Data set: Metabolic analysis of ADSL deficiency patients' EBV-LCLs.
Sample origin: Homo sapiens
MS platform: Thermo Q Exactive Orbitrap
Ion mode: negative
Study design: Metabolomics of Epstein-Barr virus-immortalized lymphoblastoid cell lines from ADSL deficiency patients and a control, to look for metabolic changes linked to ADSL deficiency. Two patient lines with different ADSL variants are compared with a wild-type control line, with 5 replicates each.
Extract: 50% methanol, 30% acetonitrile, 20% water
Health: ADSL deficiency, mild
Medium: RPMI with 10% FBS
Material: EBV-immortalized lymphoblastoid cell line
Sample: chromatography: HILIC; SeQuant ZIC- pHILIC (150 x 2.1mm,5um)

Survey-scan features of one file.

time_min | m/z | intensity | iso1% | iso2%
10.94 | 254.882 | 1.3e5 | - | -
10.94 | 205.072 | 9.0e4 | - | -
10.94 | 272.884 | 8.9e4 | - | -
10.94 | 188.939 | 8.9e4 | - | -
10.94 | 219.167 | 8.8e4 | - | -
10.94 | 313.931 | 8.2e4 | - | -
10.94 | 94.984 | 7.4e4 | - | -
10.94 | 72.009 | 6.4e4 | - | -
10.94 | 372.023 | 6.3e4 | - | -
10.94 | 219.141 | 5.9e4 | - | -
10.94 | 227.129 | 5.8e4 | - | -
10.94 | 220.083 | 5.7e4 | - | -
10.94 | 94.971 | 5.7e4 | - | -
10.94 | 222.915 | 5.5e4 | - | -
10.94 | 127.015 | 5.2e4 | - | -
10.94 | 206.950 | 5.1e4 | - | -
10.94 | 196.904 | 5.0e4 | - | -
10.96 | 116.929 | 4.6e5 | - | -
10.96 | 80.917 | 2.5e5 | - | -
10.96 | 78.919 | 2.0e5 | - | -
10.96 | 301.066 | 1.6e5 | - | -
10.96 | 219.164 | 1.3e5 | - | -
10.96 | 142.917 | 1.0e5 | - | -
10.96 | 192.911 | 7.7e4 | - | -
10.96 | 117.929 | 7.1e4 | - | -
10.96 | 461.097 | 7.0e4 | - | -
10.96 | 183.066 | 6.5e4 | - | -
10.96 | 171.031 | 6.0e4 | - | -
10.96 | 345.030 | 5.9e4 | - | -
10.96 | 94.990 | 5.0e4 | - | -
10.96 | 163.076 | 4.8e4 | - | -
10.96 | 116.044 | 4.8e4 | - | -
10.98 | 259.977 | 1.8e5 | - | -
10.98 | 143.035 | 1.6e5 | - | -
10.98 | 78.959 | 1.6e5 | - | -
10.98 | 200.986 | 9.1e4 | - | -
10.98 | 299.969 | 8.8e4 | - | -
10.98 | 483.079 | 8.6e4 | - | -
10.98 | 217.008 | 7.3e4 | - | -
10.98 | 167.071 | 5.2e4 | - | -
10.98 | 219.210 | 5.0e4 | - | -
11.00 | 305.996 | 2.6e5 | - | -
11.00 | 309.032 | 1.9e5 | - | -
11.00 | 149.097 | 1.0e5 | - | -
11.00 | 111.009 | 9.6e4 | - | -
11.00 | 442.070 | 7.7e4 | - | -
11.00 | 183.103 | 6.1e4 | - | -
11.00 | 115.059 | 5.5e4 | - | -
11.00 | 227.980 | 5.3e4 | - | -
11.02 | 194.005 | 3.3e5 | - | -
11.02 | 125.900 | 3.2e5 | - | -
11.02 | 191.056 | 1.8e5 | - | -
11.02 | 160.061 | 1.8e5 | - | -
11.02 | 331.014 | 1.1e5 | - | -
11.02 | 74.991 | 9.9e4 | - | -
11.02 | 131.988 | 9.9e4 | - | -
11.02 | 155.108 | 9.1e4 | - | -
11.02 | 132.042 | 8.1e4 | - | -
11.02 | 343.118 | 7.7e4 | - | -
11.02 | 273.098 | 6.0e4 | - | -
11.04 | 143.916 | 1.7e5 | - | -
11.04 | 187.988 | 1.6e5 | - | -
11.04 | 359.061 | 1.6e5 | - | -
11.04 | 492.098 | 9.3e4 | - | -
11.04 | 205.961 | 7.3e4 | - | -
11.04 | 280.983 | 6.9e4 | - | -
11.04 | 169.986 | 6.7e4 | - | -
11.04 | 167.035 | 6.2e4 | - | -
11.04 | 108.046 | 6.2e4 | - | -
11.06 | 130.051 | 6.8e5 | - | -
11.06 | 191.020 | 5.8e5 | - | -
11.06 | 133.027 | 3.4e5 | - | -
11.06 | 95.962 | 2.9e5 | - | -
11.06 | 131.083 | 1.4e5 | - | -
11.06 | 223.028 | 1.2e5 | - | -
11.06 | 219.185 | 1.1e5 | - | -
11.06 | 175.038 | 1.0e5 | - | -
11.06 | 132.868 | 8.9e4 | - | -
11.06 | 149.061 | 6.9e4 | - | -
11.06 | 85.013 | 6.2e4 | - | -
11.08 | 315.097 | 5.5e5 | 12 | -
11.08 | 382.551 | 1.6e5 | 35 | -
11.08 | 99.057 | 1.5e5 | - | -
11.08 | 133.087 | 9.9e4 | - | -
11.08 | 216.013 | 8.3e4 | - | -
11.08 | 153.092 | 7.7e4 | - | -
11.08 | 139.077 | 6.5e4 | - | -
11.10 | 337.079 | 4.2e5 | - | -
11.10 | 132.047 | 3.1e5 | - | -
11.10 | 132.016 | 2.9e5 | - | -
11.10 | 132.024 | 2.2e5 | - | -
11.10 | 213.017 | 1.4e5 | - | -
11.10 | 132.038 | 1.2e5 | - | -
11.10 | 244.049 | 1.1e5 | - | -
11.10 | 218.036 | 8.4e4 | - | -
11.10 | 241.072 | 8.1e4 | - | -
11.10 | 110.000 | 7.2e4 | - | -
11.10 | 187.025 | 7.1e4 | - | -
11.12 | 180.952 | 4.3e5 | - | -
11.12 | 427.126 | 4.3e5 | 16 | -
11.12 | 226.049 | 3.0e5 | - | -
11.12 | 138.980 | 1.9e5 | - | -
11.12 | 520.145 | 1.2e5 | - | -
11.12 | 337.094 | 1.1e5 | - | -
11.12 | 132.040 | 9.9e4 | - | -
11.12 | 155.983 | 8.3e4 | - | -
11.12 | 245.056 | 7.3e4 | - | -
11.15 | 280.036 | 6.0e5 | - | -
11.15 | 225.065 | 5.0e5 | - | -
11.15 | 95.962 | 4.0e5 | - | -
11.15 | 132.034 | 3.8e5 | - | -
11.15 | 449.108 | 3.4e5 | - | -
11.15 | 200.069 | 2.5e5 | - | -
11.15 | 266.041 | 2.3e5 | - | -
11.15 | 174.947 | 2.1e5 | - | -
11.15 | 365.125 | 1.9e5 | - | -
11.15 | 242.080 | 1.2e5 | - | -
11.15 | 321.088 | 1.0e5 | - | -
11.15 | 489.143 | 1.0e5 | - | -
11.15 | 243.099 | 8.9e4 | - | -
11.15 | 96.966 | 8.7e4 | - | -
11.15 | 152.927 | 8.3e4 | - | -
11.15 | 173.118 | 5.0e4 | - | -
11.17 | 125.900 | 3.5e5 | - | -
11.17 | 118.952 | 2.5e5 | - | -
11.17 | 322.037 | 1.5e5 | - | -
11.17 | 471.090 | 1.2e5 | - | -
11.17 | 328.042 | 1.1e5 | - | -
11.17 | 240.144 | 1.0e5 | - | -
11.17 | 548.192 | 9.8e4 | - | -
11.17 | 166.027 | 9.4e4 | - | -
11.17 | 92.996 | 8.8e4 | - | -
11.17 | 262.145 | 6.6e4 | - | -
11.17 | 267.160 | 5.8e4 | - | -
11.17 | 136.040 | 5.7e4 | - | -
11.17 | 226.109 | 5.1e4 | - | -
11.19 | 131.035 | 2.4e5 | - | -
11.19 | 136.962 | 1.8e5 | - | -
11.19 | 350.024 | 1.0e5 | - | -
11.19 | 98.974 | 8.4e4 | - | -
11.19 | 164.083 | 6.4e4 | - | -
11.19 | 278.047 | 6.3e4 | - | -
11.19 | 229.060 | 6.2e4 | - | -
11.19 | 126.056 | 5.7e4 | - | -
11.19 | 127.015 | 5.5e4 | - | -
11.19 | 244.097 | 5.0e4 | - | -
11.21 | 193.072 | 1.5e5 | - | -
11.21 | 135.030 | 1.4e5 | - | -
11.21 | 304.061 | 1.4e5 | - | -
11.21 | 184.038 | 9.7e4 | - | -
11.21 | 306.034 | 8.1e4 | - | -
11.21 | 120.046 | 6.7e4 | - | -
11.21 | 155.035 | 5.5e4 | - | -
11.21 | 238.016 | 5.3e4 | - | -
11.21 | 160.949 | 5.2e4 | - | -
11.21 | 279.233 | 5.1e4 | - | -
11.23 | 95.980 | 6.5e5 | - | -
11.23 | 125.900 | 2.8e5 | - | -
11.23 | 131.046 | 2.8e5 | - | -
11.23 | 94.993 | 1.2e5 | - | -
11.23 | 137.036 | 9.0e4 | - | -
11.23 | 183.077 | 8.2e4 | - | -
11.23 | 94.984 | 8.0e4 | - | -
11.23 | 230.018 | 7.7e4 | - | -
11.23 | 108.022 | 6.9e4 | - | -
11.23 | 84.991 | 6.5e4 | - | -
11.23 | 281.140 | 5.7e4 | - | -
11.25 | 104.035 | 3.7e5 | - | -
11.25 | 118.051 | 2.3e5 | - | -
11.25 | 164.035 | 2.0e5 | - | -
11.25 | 154.062 | 1.6e5 | - | -
11.25 | 244.034 | 9.3e4 | - | -
11.25 | 94.978 | 8.8e4 | - | -
11.25 | 372.006 | 6.8e4 | - | -
11.25 | 218.067 | 5.9e4 | - | -
11.25 | 94.990 | 5.7e4 | - | -
11.25 | 255.088 | 5.6e4 | - | -
11.25 | 149.046 | 5.6e4 | - | -
11.25 | 233.067 | 5.5e4 | - | -
11.25 | 209.067 | 5.2e4 | - | -
11.27 | 98.025 | 6.4e5 | - | -
11.27 | 382.101 | 4.7e5 | 17 | -
11.27 | 112.041 | 2.4e5 | - | -
11.27 | 174.077 | 5.4e4 | - | -
11.27 | 171.078 | 5.2e4 | - | -
11.27 | 144.030 | 5.1e4 | - | -
11.27 | 166.040 | 5.0e4 | - | -
11.27 | 393.988 | 4.8e4 | - | -
11.29 | 95.980 | 6.7e5 | - | -
11.29 | 107.934 | 2.5e5 | - | -
11.29 | 190.018 | 8.8e4 | - | -
11.29 | 103.015 | 6.3e4 | - | -
11.29 | 181.072 | 5.3e4 | - | -
11.31 | 144.976 | 6.6e5 | - | -
11.31 | 343.064 | 7.1e4 | - | -
11.33 | 300.049 | 4.6e5 | 8 | -
11.33 | 334.126 | 4.6e5 | 12 | -
11.33 | 404.105 | 3.5e5 | 14 | -
11.33 | 236.078 | 1.7e5 | - | -
11.33 | 363.091 | 1.2e5 | - | -
